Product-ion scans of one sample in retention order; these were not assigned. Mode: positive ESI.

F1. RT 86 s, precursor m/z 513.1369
237.035:24 320.941:12 327.215:65 328.241:41 331.143:11 361.013:15 377.078:23 449.051:11 452.506:12 452.878:26 453.182:36 469.058:11 495.256:98 495.714:24 496.045:17 496.399:82 504.112:12 504.787:100

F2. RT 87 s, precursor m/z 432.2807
87.053:5 89.105:64 115.109:6 131.121:4 133.101:75 159.050:9 177.107:36 203.073:10 221.154:8 247.043:6 265.046:6 327.252:5 371.406:6 415.278:100 416.201:5

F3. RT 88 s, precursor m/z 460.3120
73.036:8 87.035:28 89.035:64 103.070:13 114.952:8 117.067:8 133.093:74 147.037:10 174.997:20 177.069:28 191.113:17 203.044:13 205.185:9 237.169:9 249.047:8 251.168:9 425.326:19 443.283:100

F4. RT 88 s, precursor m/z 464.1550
88.994:35 121.164:36 133.129:35 147.086:6 149.006:7 165.095:50 177.070:18 193.031:15 209.138:30 226.041:9 237.064:61 253.101:9 270.215:22 297.128:6 385.113:48 429.067:100 446.273:7 447.247:68

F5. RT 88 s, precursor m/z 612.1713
149.034:14 193.102:44 215.056:6 229.006:6 237.031:21 299.158:9 355.108:8 356.844:23 385.105:61 416.220:6 423.282:6 429.108:48 445.166:7 463.470:6 486.776:6 520.456:7 577.104:100 577.536:11

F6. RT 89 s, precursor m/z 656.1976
133.134:9 193.061:39 221.156:6 236.830:5 237.171:77 269.228:8 281.201:6 332.117:5 384.914:28 429.074:91 430.051:5 451.880:12 577.171:46 620.547:8 621.159:100 621.570:10 622.259:7 638.228:15

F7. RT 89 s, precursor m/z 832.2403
97.056:15 105.005:13 220.915:22 223.082:15 226.920:21 241.169:18 258.969:15 268.105:14 298.845:30 313.218:14 355.087:100 356.942:16 415.407:15 429.998:13 493.070:20 627.638:14 658.720:13 722.828:20

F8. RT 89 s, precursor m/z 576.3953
86.939:18 89.097:99 133.083:100 146.999:32 177.048:22 191.204:25 206.191:24 215.186:27 221.143:19 277.289:24 307.036:16 321.161:22 365.398:34 371.678:17 541.368:33 558.426:31 559.215:68 559.630:32

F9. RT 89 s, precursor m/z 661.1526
133.000:14 176.118:10 182.958:8 210.915:8 224.804:14 233.733:25 237.031:28 347.047:13 357.197:14 360.219:13 430.926:12 439.329:14 441.530:8 459.329:9 485.269:13 593.898:14 643.501:32 661.152:100

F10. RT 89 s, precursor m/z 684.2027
130.993:32 184.030:28 215.000:37 225.114:21 248.255:22 257.062:23 295.068:23 298.923:18 329.254:22 354.965:65 355.286:42 359.099:70 384.916:31 429.152:100 479.267:17 580.866:34 626.577:18 649.474:28

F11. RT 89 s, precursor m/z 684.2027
215.124:18 301.103:7 341.089:37 355.059:19 429.087:92 479.350:10 597.339:7 603.210:6 631.523:8 638.044:6 638.539:7 643.845:7 649.305:69 663.367:8 666.402:24 666.949:12 667.348:100 675.403:9

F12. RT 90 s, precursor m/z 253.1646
58.999:72 87.064:33 89.007:100 98.914:5 103.137:87 111.996:8 129.077:5 131.032:30 133.121:56 147.063:28 151.153:16 165.021:8 175.116:12 189.207:6 192.907:11 199.220:5 207.213:6 235.141:85

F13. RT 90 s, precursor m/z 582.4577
256.246:8 300.319:25 344.398:56 388.423:100 432.402:83 476.486:40 520.514:20 564.545:25

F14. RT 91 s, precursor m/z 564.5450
93.046:32 162.963:30 237.227:51 238.233:48 240.242:100 243.130:31 271.011:35 282.099:24 284.316:29 325.716:28 326.196:22 372.835:23 385.135:23 388.203:56 396.383:33 410.292:42 458.380:56 476.367:57

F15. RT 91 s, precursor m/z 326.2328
89.000:62 99.001:16 133.111:100 172.907:8 177.184:19 191.096:16 227.955:11 258.926:19 267.108:26 273.274:12 274.034:11 280.926:37 281.257:10 283.157:13 291.322:14 309.150:35 309.791:11 310.266:27

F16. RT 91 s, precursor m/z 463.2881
89.017:32 118.073:14 132.871:40 146.862:16 164.961:16 171.048:20 176.995:28 237.076:38 252.963:22 264.881:14 385.178:42 386.129:14 393.787:17 428.380:14 429.320:100 446.272:21 447.035:47 447.443:33

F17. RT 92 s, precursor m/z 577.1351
149.024:100 150.016:6 193.106:63 367.030:4 384.989:14 386.161:4 533.213:6 577.141:33

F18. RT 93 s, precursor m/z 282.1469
87.067:5 89.056:100 123.030:4 133.058:58 177.105:23 195.092:5 209.152:6 223.099:10 225.076:5 265.120:13

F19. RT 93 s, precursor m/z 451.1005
212.270:56 213.259:9 237.067:14 255.978:4 256.303:87 257.170:13 300.273:100 301.267:23 344.320:87 345.291:25 383.108:4 388.318:61 388.774:4 389.334:16 391.154:4 432.378:55 433.333:39 434.330:10

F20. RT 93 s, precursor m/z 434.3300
66.915:14 101.070:12 114.020:24 121.042:33 127.064:16 155.018:100 173.148:28 238.978:9 240.077:39 245.263:11 246.938:14 260.066:15 274.936:22 283.328:18 360.872:16 370.135:19 389.038:11 417.298:23

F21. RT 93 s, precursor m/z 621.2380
148.972:100 150.079:7 175.001:5 193.050:94 194.002:9 237.108:20 385.063:7 577.128:43 578.143:14

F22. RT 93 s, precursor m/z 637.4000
261.123:93 344.385:100 449.292:81 476.857:72 500.071:58 507.060:51

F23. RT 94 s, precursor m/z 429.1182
131.099:6 173.010:7 186.219:7 193.126:14 252.006:8 266.268:13 293.030:6 295.049:5 296.906:7 313.212:9 326.884:6 341.120:15 353.197:9 359.015:26 384.934:100 385.242:89 411.263:6 412.467:9

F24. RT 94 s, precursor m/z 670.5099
344.307:16 385.033:9 388.401:52 389.217:6 429.068:75 430.087:6 432.459:100 476.421:100 477.412:6 520.383:60 521.394:10 534.808:6 564.469:28 608.536:10 635.248:6 652.478:9 652.841:8 653.357:19

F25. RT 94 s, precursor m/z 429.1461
148.913:25 193.116:70 193.855:18 219.065:12 237.270:25 297.038:12 313.144:7 341.085:69 341.990:23 358.983:7 385.134:100 385.945:5 403.087:4

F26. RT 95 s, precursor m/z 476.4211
239.230:33 240.152:100 256.320:41 301.019:59 307.851:24

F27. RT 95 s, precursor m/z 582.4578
256.240:7 300.279:31 344.280:54 388.381:100 388.974:6 389.420:4 432.426:94 433.097:4 476.464:59 520.460:20 547.330:6 564.539:28 565.445:5

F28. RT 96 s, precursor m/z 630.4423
101.103:67 117.104:100 131.113:70 175.149:57 189.041:43 247.066:29 259.236:25 281.092:31 306.009:19 322.694:19 343.022:37 357.149:22 371.146:31 417.066:17 459.384:17 555.238:18 559.241:22 613.459:92

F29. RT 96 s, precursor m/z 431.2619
68.957:5 119.103:100 133.077:5 135.028:43 151.108:5 281.159:5 397.253:13 415.260:54

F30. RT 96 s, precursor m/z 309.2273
58.971:6 101.039:14 250.199:100

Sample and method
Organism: Komagataella phaffii
Mass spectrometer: Orbitrap ID-X
Preparation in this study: Reverse phase Acquity HSS T3 column (2.1x150 mm, 1.8 um), ACN/water and IPA/ACN with ammonium formate and formic acid, 23 min gradient; Orbitrap ID-X, positive mode, MSn with ion trap MS3.
Sample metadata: method: reverse phase, positive mode, MSn (MS3) on Orbitrap ID-X; material: yeast cells
Dataset: Komagataella phaffii lipids RP IDX
